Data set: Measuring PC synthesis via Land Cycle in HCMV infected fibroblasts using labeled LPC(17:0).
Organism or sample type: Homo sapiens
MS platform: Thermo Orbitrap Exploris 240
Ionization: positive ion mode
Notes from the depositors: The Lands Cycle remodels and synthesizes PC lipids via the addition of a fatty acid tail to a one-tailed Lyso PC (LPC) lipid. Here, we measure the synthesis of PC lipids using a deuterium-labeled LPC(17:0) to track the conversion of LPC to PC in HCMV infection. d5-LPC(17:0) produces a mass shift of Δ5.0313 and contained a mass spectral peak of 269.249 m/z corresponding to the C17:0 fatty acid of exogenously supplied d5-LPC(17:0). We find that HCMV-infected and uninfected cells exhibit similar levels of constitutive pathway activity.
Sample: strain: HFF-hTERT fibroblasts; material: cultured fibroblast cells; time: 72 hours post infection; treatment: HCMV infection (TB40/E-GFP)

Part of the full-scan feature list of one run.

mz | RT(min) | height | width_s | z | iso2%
928.7618 | 10.21 | 7.4e4 | 23 | - | -
762.6599 | 10.24 | 5.7e4 | 6 | - | -
926.7561 | 10.27 | 3.0e5 | 26 | - | -
950.7569 | 10.27 | 7.4e4 | 26 | - | -
912.7635 | 10.27 | 7.0e4 | 9 | 1 | -
209.1172 | 10.29 | 4.5e5 | 18 | - | -
796.7380 | 10.29 | 3.3e5 | 6 | 1 | 17
768.7068 | 10.29 | 2.3e5 | 6 | 1 | -
537.4877 | 10.29 | 1.3e5 | 6 | 1 | -
747.5894 | 10.29 | 8.9e4 | 5 | 1 | -
753.6697 | 10.29 | 6.8e4 | 4 | - | -
698.6648 | 10.29 | 6.5e4 | 7 | - | -
703.6203 | 10.29 | 6.3e4 | 3 | - | -
699.6495 | 10.29 | 5.6e4 | 57 | - | -
799.6029 | 10.29 | 5.4e4 | 6 | - | -
782.7586 | 10.29 | 4.5e4 | 3 | - | -
663.6281 | 10.29 | 4.5e4 | 4 | - | -
1469.0212 | 10.29 | 4.5e4 | 15 | 1 | -
927.7593 | 10.31 | 1.8e5 | 21 | - | -
724.6810 | 10.31 | 8.3e4 | 8 | 1 | -
808.7379 | 10.31 | 7.7e4 | 5 | - | -
565.5189 | 10.31 | 6.9e4 | 5 | - | -
1445.0215 | 10.33 | 1.3e5 | 11 | 1 | -
1449.9775 | 10.33 | 7.5e4 | 12 | 1 | -
258.2701 | 10.33 | 7.1e4 | 39 | - | -
1427.9903 | 10.33 | 5.2e4 | 22 | - | -
729.6362 | 10.33 | 4.4e4 | 6 | - | -
484.2752 | 10.35 | 4.4e4 | 21 | - | -
752.6757 | 10.42 | 6.1e4 | 14 | - | -
750.6961 | 10.42 | 5.2e4 | 4 | 1 | -
989.7823 | 10.43 | 8.4e4 | 4 | 2 | -
1471.0371 | 10.43 | 8.0e4 | 14 | 1 | -
914.7563 | 10.43 | 4.4e4 | 17 | - | -
738.6600 | 10.44 | 6.9e4 | 5 | 1 | -
722.5267 | 10.44 | 4.6e4 | 37 | - | -
1476.9957 | 10.44 | 4.1e4 | 14 | - | -
655.5657 | 10.49 | 6.1e4 | 5 | - | -
882.7317 | 10.49 | 5.0e4 | 7 | 1 | -
888.7637 | 10.49 | 4.5e4 | 19 | - | -
812.6545 | 10.50 | 1.8e5 | 4 | 1 | 16
896.7475 | 10.50 | 1.7e5 | 3 | 1 | 27
795.6274 | 10.50 | 9.0e4 | 3 | - | -
1475.9898 | 10.50 | 5.6e4 | 17 | - | -
817.6098 | 10.50 | 5.1e4 | 3 | - | -
912.7847 | 10.50 | 4.1e4 | 4 | - | -
1433.0211 | 10.51 | 4.5e4 | 21 | - | -
1447.9587 | 10.51 | 4.1e4 | 8 | 1 | -
1421.0215 | 10.53 | 1.1e5 | 12 | 1 | 39
1425.9770 | 10.53 | 5.7e4 | 12 | 1 | -
746.5692 | 10.53 | 4.4e4 | 13 | - | -
681.5811 | 10.55 | 7.4e4 | 5 | 1 | -
1447.0373 | 10.57 | 2.5e5 | 11 | 1 | 41
1473.9750 | 10.57 | 5.9e4 | 13 | 1 | -
1430.0099 | 10.57 | 5.4e4 | 12 | 1 | -
1497.0521 | 10.57 | 4.3e4 | 13 | - | -
1451.9929 | 10.58 | 1.5e5 | 10 | 1 | 49
764.6754 | 10.58 | 5.2e4 | 9 | 1 | -
1026.7920 | 10.59 | 7.3e4 | 4 | 2 | -
914.7793 | 10.59 | 6.5e4 | 25 | 1 | -
744.6627 | 10.61 | 1.1e5 | 3 | - | -
665.5245 | 10.61 | 8.0e4 | 3 | - | -
760.6499 | 10.61 | 8.0e4 | 4 | - | -
838.7847 | 10.62 | 4.7e5 | 5 | 1 | 14
660.5691 | 10.62 | 1.8e5 | 4 | 1 | -
674.6293 | 10.62 | 4.9e4 | 49 | - | -
1432.0169 | 10.62 | 4.1e4 | 7 | - | -
1479.0113 | 10.65 | 7.3e4 | 10 | - | -
1478.0083 | 10.69 | 8.4e4 | 13 | - | -
1473.0524 | 10.70 | 1.0e5 | 15 | 1 | -
902.7572 | 10.70 | 6.5e4 | 20 | 1 | -
1276.3534 | 10.73 | 5.1e5 | 4 | 1 | -
726.6965 | 10.73 | 5.1e4 | 7 | - | -
824.7693 | 10.75 | 1.6e5 | 8 | 1 | -
796.7381 | 10.75 | 1.2e5 | 7 | 1 | -
775.6204 | 10.75 | 4.7e4 | 4 | - | -
836.7689 | 10.75 | 4.2e4 | 7 | - | -
759.6465 | 10.76 | 2.7e5 | 5 | 1 | 16
1428.9961 | 10.76 | 4.2e4 | 12 | - | -
1423.0370 | 10.79 | 5.7e4 | 9 | - | -
741.6792 | 10.80 | 9.7e4 | 7 | - | -
1064.3008 | 10.80 | 9.1e4 | 4 | 2 | -
928.7721 | 10.81 | 1.5e5 | 27 | 1 | 27
954.7876 | 10.81 | 9.0e4 | 29 | 1 | -
1499.0676 | 10.81 | 6.8e4 | 11 | 1 | -
1424.0408 | 10.83 | 5.2e4 | 11 | 1 | -
752.7123 | 10.83 | 4.9e4 | 5 | - | -
1450.0559 | 10.86 | 6.3e4 | 9 | 1 | -
1455.0113 | 10.86 | 5.2e4 | 11 | - | -
923.2707 | 10.86 | 4.5e4 | 3 | 2 | -
916.7951 | 10.88 | 5.1e4 | 26 | - | -
1504.0209 | 10.88 | 4.5e4 | 19 | - | -
897.6931 | 10.90 | 8.1e4 | 6 | 1 | -
892.7375 | 10.91 | 2.6e5 | 6 | 1 | -
976.8316 | 10.91 | 1.2e5 | 7 | - | -
977.8352 | 10.91 | 1.2e5 | 4 | - | -
766.6912 | 10.91 | 1.1e5 | 7 | 1 | -
850.7848 | 10.91 | 8.3e4 | 8 | 1 | -
1480.0244 | 10.91 | 7.3e4 | 13 | - | -
536.3376 | 10.91 | 4.2e4 | 10 | - | -
1475.0684 | 10.92 | 1.1e5 | 10 | 1 | 51
836.7690 | 10.92 | 4.2e4 | 5 | - | -
1502.0051 | 10.94 | 4.4e4 | 10 | - | -
1481.0272 | 10.97 | 6.6e4 | 10 | 1 | -
876.8005 | 10.99 | 9.7e4 | 12 | - | -
1100.8118 | 10.99 | 6.8e4 | 3 | 2 | -
1350.3723 | 11.01 | 4.6e5 | 4 | 1 | -
792.7066 | 11.01 | 1.2e5 | 10 | 1 | -
484.2752 | 11.01 | 5.4e4 | 12 | - | -
306.2766 | 11.02 | 1.2e5 | 206 | - | -
877.8036 | 11.05 | 7.5e4 | 12 | - | -
960.2807 | 11.06 | 4.2e4 | 4 | 2 | -
513.8426 | 11.07 | 1.2e5 | 12 | - | -
780.7067 | 11.10 | 7.1e4 | 9 | 1 | -
868.7375 | 11.12 | 1.0e5 | 6 | 1 | -
865.8037 | 11.12 | 5.6e4 | 5 | - | -
953.8349 | 11.12 | 4.3e4 | 13 | - | -
818.7224 | 11.14 | 7.9e4 | 18 | 1 | -
563.4136 | 11.14 | 4.6e4 | 32 | - | -
1137.8199 | 11.17 | 5.3e4 | 3 | 2 | -
921.7639 | 11.18 | 9.3e4 | 5 | - | -
559.4935 | 11.18 | 4.3e4 | 5 | - | -
866.8159 | 11.20 | 2.9e5 | 5 | 1 | 19
964.8316 | 11.20 | 2.7e5 | 4 | 1 | -
936.8001 | 11.20 | 2.0e5 | 4 | 1 | 16
915.6825 | 11.20 | 1.3e5 | 6 | 1 | -
902.8162 | 11.20 | 7.4e4 | 35 | - | -
824.7693 | 11.20 | 7.1e4 | 8 | 1 | -
950.8158 | 11.20 | 6.4e4 | 12 | 1 | -
415.1517 | 11.20 | 4.3e4 | 26 | - | -
787.6778 | 11.21 | 9.9e4 | 6 | 1 | -
863.6898 | 11.24 | 4.9e5 | 4 | 1 | 23
773.6622 | 11.24 | 1.1e5 | 4 | - | -
849.6930 | 11.24 | 4.2e4 | 11 | - | -
768.7067 | 11.25 | 4.1e5 | 5 | 1 | -
950.7951 | 11.25 | 3.9e5 | 4 | 1 | 33
852.8002 | 11.25 | 2.7e5 | 6 | 1 | 19
922.7636 | 11.25 | 2.3e5 | 6 | 1 | 25
907.7272 | 11.25 | 1.5e5 | 6 | - | -
908.7309 | 11.25 | 1.5e5 | 4 | - | -
901.6457 | 11.25 | 8.8e4 | 5 | 1 | -
936.7786 | 11.25 | 7.9e4 | 3 | - | -
963.7991 | 11.25 | 6.0e4 | 2 | - | -
844.7377 | 11.27 | 1.2e5 | 7 | 1 | -
997.2900 | 11.27 | 6.9e4 | 3 | - | -
1424.3907 | 11.28 | 3.9e5 | 4 | 1 | -
761.5876 | 11.28 | 2.9e5 | 3 | - | -
788.6161 | 11.28 | 2.9e5 | 3 | - | -
786.6000 | 11.28 | 2.4e5 | 3 | 1 | -
813.6838 | 11.28 | 1.4e5 | 3 | - | -
815.6996 | 11.28 | 1.1e5 | 3 | - | -
758.5688 | 11.28 | 1.0e5 | 5 | - | -
806.7222 | 11.28 | 7.6e4 | 12 | 1 | -
551.3562 | 11.28 | 7.1e4 | 5 | - | -
782.5670 | 11.28 | 6.2e4 | 4 | - | -
720.6647 | 11.29 | 8.7e4 | 4 | 1 | -
641.5265 | 11.29 | 6.3e4 | 6 | - | -
370.3549 | 11.29 | 5.3e4 | 6 | - | -
617.5265 | 11.31 | 8.3e4 | 5 | - | -
799.6776 | 11.34 | 1.5e5 | 7 | 1 | -
864.8003 | 11.34 | 8.6e4 | 7 | 1 | -
836.7688 | 11.34 | 5.7e4 | 10 | 1 | -
878.8159 | 11.35 | 4.2e5 | 7 | 1 | 22
1175.3288 | 11.35 | 8.9e4 | 3 | 2 | -
762.2162 | 11.36 | 4.4e4 | 26 | - | -
532.2750 | 11.38 | 4.7e4 | 17 | - | -
443.1847 | 11.38 | 4.2e4 | 42 | - | -
832.7378 | 11.39 | 4.7e4 | 18 | - | -
900.7998 | 11.39 | 4.7e4 | 25 | - | -
875.7084 | 11.40 | 4.0e5 | 5 | 1 | 13
940.8276 | 11.40 | 1.3e5 | 8 | 1 | -
912.8002 | 11.40 | 8.1e4 | 9 | 1 | -
891.6825 | 11.40 | 7.8e4 | 9 | 1 | -
926.8159 | 11.40 | 5.0e4 | 10 | - | -
512.2642 | 11.40 | 4.6e4 | 40 | - | -
862.7844 | 11.43 | 6.1e4 | 11 | - | -
841.6669 | 11.43 | 4.6e4 | 7 | - | -
415.2728 | 11.43 | 4.1e4 | 4 | - | -
904.8314 | 11.44 | 4.7e5 | 7 | 1 | 25
877.8037 | 11.44 | 4.1e4 | 11 | - | -
952.8313 | 11.46 | 2.2e5 | 12 | 1 | -
825.6931 | 11.46 | 1.9e5 | 8 | 1 | 21
890.8155 | 11.46 | 8.7e4 | 7 | 1 | -
1034.2994 | 11.46 | 8.2e4 | 3 | 2 | -
484.1554 | 11.46 | 4.4e4 | 52 | - | -
923.7796 | 11.47 | 2.9e5 | 7 | 1 | 27
867.8192 | 11.47 | 9.3e4 | 7 | - | -
599.5031 | 11.47 | 6.4e4 | 7 | - | -
986.7020 | 11.47 | 4.8e4 | 7 | - | -
910.7845 | 11.49 | 6.9e4 | 5 | 1 | -
490.3162 | 11.49 | 5.2e4 | 63 | - | -
970.7151 | 11.49 | 5.1e4 | 5 | - | -
969.7118 | 11.49 | 4.9e4 | 9 | - | -
594.3593 | 11.49 | 4.1e4 | 37 | - | -
858.7531 | 11.50 | 4.9e4 | 18 | - | -
693.5574 | 11.51 | 4.7e5 | 5 | 1 | 18
709.5315 | 11.51 | 1.2e5 | 4 | - | -
1212.3391 | 11.51 | 1.1e5 | 3 | 2 | -
872.7683 | 11.51 | 9.3e4 | 4 | - | -
907.2584 | 11.51 | 4.1e4 | 33 | - | -
924.8364 | 11.53 | 1.8e5 | 5 | 1 | 20
